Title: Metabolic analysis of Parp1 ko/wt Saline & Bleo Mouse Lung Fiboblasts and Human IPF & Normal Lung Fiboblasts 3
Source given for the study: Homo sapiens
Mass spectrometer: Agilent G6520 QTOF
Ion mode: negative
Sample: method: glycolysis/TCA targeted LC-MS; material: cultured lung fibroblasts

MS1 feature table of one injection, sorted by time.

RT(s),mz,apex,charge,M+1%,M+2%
1081,311.909,5.9e2,-,-,-
1082,223.018,6.9e2,-,-,-
1082,197.806,6.1e2,-,-,-
1082,211.932,5.4e2,-,-,-
1083,396.863,6.8e2,-,-,-
1084,940.001,5.8e2,-,-,-
1084,489.280,5.1e2,-,-,-
1084,176.984,5.0e2,-,-,-
1084,366.894,4.6e2,-,-,-
1085,227.201,7.3e2,-,-,-
1085,214.913,4.5e2,-,-,-
1086,130.086,5.0e2,-,-,-
1087,306.073,9.5e2,-,-,-
1087,241.214,6.0e2,-,-,-
1088,1007.989,5.9e2,-,-,-
1089,241.218,7.6e2,-,-,-
1089,978.978,7.0e2,-,-,-
1089,255.823,5.2e2,-,-,-
1089,470.253,5.1e2,-,-,-
1089,313.903,4.8e2,-,-,-
1092,709.941,5.8e2,-,-,-
1093,284.266,1.0e3,-,-,-
1093,171.134,7.2e2,-,-,-
1094,155.944,5.7e2,-,-,-
1094,337.899,5.3e2,-,-,-
1094,257.820,4.9e2,-,-,-
1095,121.029,9.1e2,-,-,-
1095,257.922,8.6e2,-,-,-
1095,281.244,6.4e2,-,-,-
1095,156.942,5.8e2,-,-,-
1095,338.891,5.4e2,-,-,-
1096,290.904,5.6e2,-,-,-
1096,235.177,5.6e2,-,-,-
1096,909.053,5.1e2,-,-,-
1097,253.215,5.6e2,-,-,-
1098,259.919,6.0e2,-,-,-
1098,311.907,5.5e2,-,-,-
1099,198.953,5.3e2,-,-,-
1100,255.822,5.8e2,-,-,-
1101,285.101,9.9e2,-,-,-
1101,1007.992,6.2e2,-,-,-
1101,192.958,4.9e2,-,-,-
1102,352.856,5.2e2,-,-,-
1103,335.902,5.6e2,-,-,-
1104,159.891,7.6e2,-,-,-
1104,177.895,6.9e2,-,-,-
1104,223.019,6.5e2,-,-,-
1104,197.807,4.9e2,-,-,-
1104,176.981,4.7e2,-,-,-
1105,121.032,7.5e2,-,-,-
1105,187.097,5.7e2,-,-,-
1105,192.954,5.7e2,-,-,-
1106,208.071,7.2e2,-,-,-
1107,137.889,7.3e2,-,-,-
1107,270.889,6.4e2,-,-,-
1107,129.089,4.6e2,-,-,-
1108,193.056,7.0e2,-,-,-
1108,337.900,4.8e2,-,-,-
1108,440.870,4.5e2,-,-,-
1109,310.987,6.2e2,-,-,-
1109,433.294,5.9e2,-,-,-
1109,255.818,4.7e2,-,-,-
1109,709.932,4.5e2,-,-,-
1110,132.899,7.8e2,-,-,-
1110,117.930,6.4e2,-,-,-
1110,351.856,5.7e2,-,-,-
1111,209.932,8.2e2,-,-,-
1111,152.936,6.6e2,-,-,-
1112,137.892,7.0e2,-,-,-
1112,693.971,5.3e2,-,-,-
1112,306.071,4.8e2,-,-,-
1112,153.868,4.7e2,-,-,-
1112,219.844,4.6e2,-,-,-
1113,195.032,6.8e2,-,-,-
1113,199.169,4.9e2,-,-,-
1113,868.001,4.7e2,-,-,-
1113,969.007,4.4e2,-,-,-
1114,257.818,5.9e2,-,-,-
1115,241.216,6.3e2,-,-,-
1115,325.015,5.8e2,-,-,-
1115,171.102,5.8e2,-,-,-
1115,428.838,4.8e2,-,-,-
1116,335.899,5.7e2,-,-,-
1116,331.917,4.6e2,-,-,-
1117,115.075,8.1e2,-,-,-
1117,978.972,5.7e2,-,-,-
1117,635.357,5.6e2,-,-,-
1117,289.907,4.6e2,-,-,-
1118,248.044,4.7e2,-,-,-
1119,299.003,9.5e2,-,-,-
1119,489.278,8.1e2,-,-,-
1119,174.991,6.5e2,-,-,-
1121,171.137,1.0e3,-,-,-
1121,305.021,4.7e2,-,-,-
1122,281.248,8.3e2,-,-,-
1123,276.931,5.5e2,-,-,-
1124,129.091,7.1e2,-,-,-
1124,366.885,5.7e2,-,-,-
1125,285.098,9.2e2,-,-,-
1125,440.868,6.0e2,-,-,-
1126,130.086,9.3e2,-,-,-
1126,396.861,7.1e2,-,-,-
1127,209.063,6.3e2,-,-,-
1127,305.018,5.5e2,-,-,-
1127,635.354,5.3e2,-,-,-
1128,176.045,8.5e2,-,-,-
1128,306.076,6.5e2,-,-,-
1128,227.203,5.9e2,-,-,-
1128,515.284,5.0e2,-,-,-
1128,156.942,4.9e2,-,-,-
1129,284.264,9.1e2,-,-,-
1129,257.819,5.8e2,-,-,-
1130,709.939,5.9e2,-,-,-
1131,193.052,8.2e2,-,-,-
1131,329.922,6.2e2,-,-,-
1132,364.888,8.3e2,-,-,-
1132,253.217,4.8e2,-,-,-
1132,989.012,4.8e2,-,-,-
1132,994.017,4.7e2,-,-,-
1133,305.022,7.4e2,-,-,-
1133,882.024,6.1e2,-,-,-
1133,978.983,5.0e2,-,-,-
1133,470.256,4.6e2,-,-,-
1133,118.968,4.5e2,-,-,-
1134,281.247,7.7e2,-,-,-
1134,121.031,6.6e2,-,-,-
1134,337.900,6.0e2,-,-,-
1135,176.896,7.8e2,-,-,-
1135,1007.985,5.6e2,-,-,-
1135,273.880,5.3e2,-,-,-
1135,197.808,4.7e2,-,-,-
1136,171.100,5.0e2,-,-,-
1137,116.969,9.2e2,-,-,-
1137,143.110,8.3e2,-,-,-
1137,299.084,6.7e2,-,-,-
1138,335.899,6.8e2,-,-,-
1139,255.824,5.9e2,-,-,-
1139,214.915,5.6e2,-,-,-
1139,212.929,4.6e2,-,-,-
1140,259.920,6.9e2,-,-,-
1140,350.860,6.7e2,-,-,-
1141,311.908,6.1e2,-,-,-
1141,313.906,5.8e2,-,-,-
1142,176.894,8.0e2,-,-,-
1142,305.019,6.5e2,-,-,-
1142,635.351,5.3e2,-,-,-
1143,1007.999,5.7e2,-,-,-
1143,331.917,5.3e2,-,-,-
1143,156.947,5.3e2,-,-,-
1144,289.907,6.0e2,-,-,-
1144,994.023,4.9e2,-,-,-
1145,299.079,6.5e2,-,-,-
1145,223.021,6.5e2,-,-,-
1146,310.899,8.0e2,-,-,-
1146,470.249,4.7e2,-,-,-
1147,195.906,9.7e2,-,-,-
1147,241.216,7.6e2,-,-,-
1147,364.884,6.6e2,-,-,-
1147,983.218,5.3e2,-,-,-
1147,595.014,5.2e2,-,-,-
1147,195.028,4.9e2,-,-,-
1148,314.907,9.0e2,-,-,-
1148,193.051,8.3e2,-,-,-
1149,255.820,6.2e2,-,-,-
1150,285.096,7.8e2,-,-,-
1150,260.918,6.5e2,-,-,-
1151,503.276,6.4e2,-,-,-
1151,305.020,6.3e2,-,-,-
1151,209.065,5.2e2,-,-,-
1151,214.914,4.8e2,-,-,-
1152,121.029,8.1e2,-,-,-
1152,433.296,5.0e2,-,-,-
1153,115.077,6.4e2,-,-,-
1153,440.866,5.0e2,-,-,-
1154,299.005,8.0e2,-,-,-
1154,314.902,7.4e2,-,-,-
1154,380.900,5.1e2,-,-,-
1154,129.090,4.5e2,-,-,-
1156,430.113,8.8e2,-,-,-
1156,489.277,6.9e2,-,-,-
1156,235.179,6.6e2,-,-,-
1156,121.034,6.4e2,-,-,-
1157,488.284,5.0e2,-,-,-
1157,433.292,4.5e2,-,-,-
1158,299.007,7.7e2,-,-,-
1158,130.086,6.4e2,-,-,-
1158,171.134,6.2e2,-,-,-
1158,635.359,4.8e2,-,-,-
1159,1007.996,4.9e2,-,-,-
1160,152.045,1.0e3,-,-,-
1160,89.042,7.2e2,-,-,-
1161,198.955,6.0e2,-,-,-
1163,455.969,6.4e2,-,-,-
1163,152.935,5.1e2,-,-,-
1164,285.099,8.7e2,-,-,-
1164,418.094,8.1e2,-,-,-
1164,199.168,5.9e2,-,-,-
1166,171.100,5.7e2,-,-,-
1166,457.965,4.5e2,-,-,-
1166,534.943,4.4e2,-,-,-
